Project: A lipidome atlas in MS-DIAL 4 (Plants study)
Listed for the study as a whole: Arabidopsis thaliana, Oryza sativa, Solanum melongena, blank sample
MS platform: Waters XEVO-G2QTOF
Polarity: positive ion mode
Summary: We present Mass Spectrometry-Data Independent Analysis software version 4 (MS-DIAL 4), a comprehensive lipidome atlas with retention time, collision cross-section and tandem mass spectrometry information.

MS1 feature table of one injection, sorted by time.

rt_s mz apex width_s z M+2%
32 219.1478 3.6e2 4 - -
32 200.1338 3.5e2 3 - -
32 114.0928 3.2e2 5 - -
32 611.1526 2.9e2 2 - -
32 275.1986 8.3e2 6 - -
32 158.1552 3.9e2 2 - -
32 237.1862 3.1e2 9 - -
32 276.2092 2.9e2 4 - -
33 317.2074 6.2e2 4 - -
33 265.1749 8.2e2 3 - -
33 329.0031 4.0e2 2 - -
33 160.0765 5.1e2 2 - -
33 215.0241 4.5e2 2 - -
33 171.1306 3.7e2 2 - -
34 155.9756 8.4e2 4 - -
34 302.1588 7.0e2 1 - -
34 216.0304 5.0e2 4 - -
34 242.2891 4.3e2 3 - -
34 211.1312 3.4e2 3 - -
34 272.1917 3.3e2 3 - -
34 391.2678 3.8e2 1 - -
34 185.1194 3.6e2 4 - -
34 169.1261 2.8e2 3 - -
34 249.2043 7.0e2 3 - -
34 167.1033 2.8e2 3 - -
34 258.1175 2.8e2 2 - -
34 319.1881 2.8e2 2 - -
35 297.1283 5.5e2 6 - -
35 267.1809 3.6e2 4 - -
35 329.0095 5.3e2 2 - -
35 227.1263 5.0e2 3 - -
35 170.1283 1.7e3 13 - -
35 248.1082 9.3e2 5 - -
35 204.1377 9.0e2 3 - -
36 197.0002 1.3e3 23 - -
36 198.1838 6.5e2 6 - -
36 269.2009 1.8e3 4 - -
36 171.1365 4.2e2 4 - -
36 327.0092 2.8e2 2 - -
36 188.9584 1.1e3 14 - -
36 182.9877 7.5e2 3 - -
36 199.1720 5.4e2 3 - -
36 111.0911 3.5e2 3 - -
36 156.1135 3.4e2 2 - -
36 172.1662 3.0e2 2 - -
36 279.1637 3.0e2 6 - -
37 270.2082 4.1e2 4 - -
37 114.0905 3.5e2 4 - -
37 113.0731 2.9e2 3 - -
37 190.9577 1.2e3 29 - -
37 275.2058 6.0e2 2 - -
37 149.0260 4.2e2 5 - -
37 265.1867 4.1e2 4 - -
37 171.1143 3.7e2 2 - -
37 227.2059 2.8e2 2 - -
37 431.2102 3.1e2 4 - -
38 391.2762 4.3e2 3 - -
38 160.0716 4.0e2 3 - -
38 226.2006 9.8e2 5 - -
38 317.2103 5.5e2 3 - -
39 234.0577 3.0e2 5 - -
40 198.1518 4.4e2 4 - -
40 434.2447 4.2e2 4 - -
40 187.1192 3.4e2 3 - -
40 182.9854 9.2e2 33 - -
40 281.1403 7.3e2 6 - -
40 460.2664 4.9e2 6 - -
40 228.1977 3.5e2 2 - -
40 242.2820 3.3e2 4 - -
41 213.1500 1.7e3 8 - -
41 119.0875 5.5e2 9 - -
41 214.1495 5.1e2 6 - -
41 473.2649 1.7e3 9 - -
42 167.1056 3.0e2 5 - -
42 171.1062 2.9e2 3 - -
42 417.2193 8.9e2 4 - -
42 297.1395 4.0e2 3 - -
42 197.1155 3.1e2 3 - -
43 155.1084 5.6e2 3 - -
43 198.0045 2.9e2 5 - -
44 144.9832 4.3e2 15 - -
45 181.1214 6.0e2 7 - -
45 416.3220 3.0e2 4 - -
45 451.3648 2.9e2 2 - -
46 111.0915 3.3e2 5 - -
46 268.1924 7.9e2 3 - -
46 343.2248 4.7e2 9 - -
46 227.0639 1.3e3 4 1 -
46 129.1027 7.0e2 5 - -
46 267.1859 2.1e3 5 - -
46 119.0906 5.2e2 1 - -
46 114.0873 2.9e2 3 - -
47 155.9747 8.5e2 5 - -
47 217.1445 4.0e2 2 - -
47 118.0841 3.8e2 2 - -
47 111.1159 3.6e2 1 - -
47 149.0235 4.6e2 14 - -
47 228.1960 3.9e2 5 - -
47 218.1540 1.2e3 4 - -
47 826.5081 3.2e2 2 - -
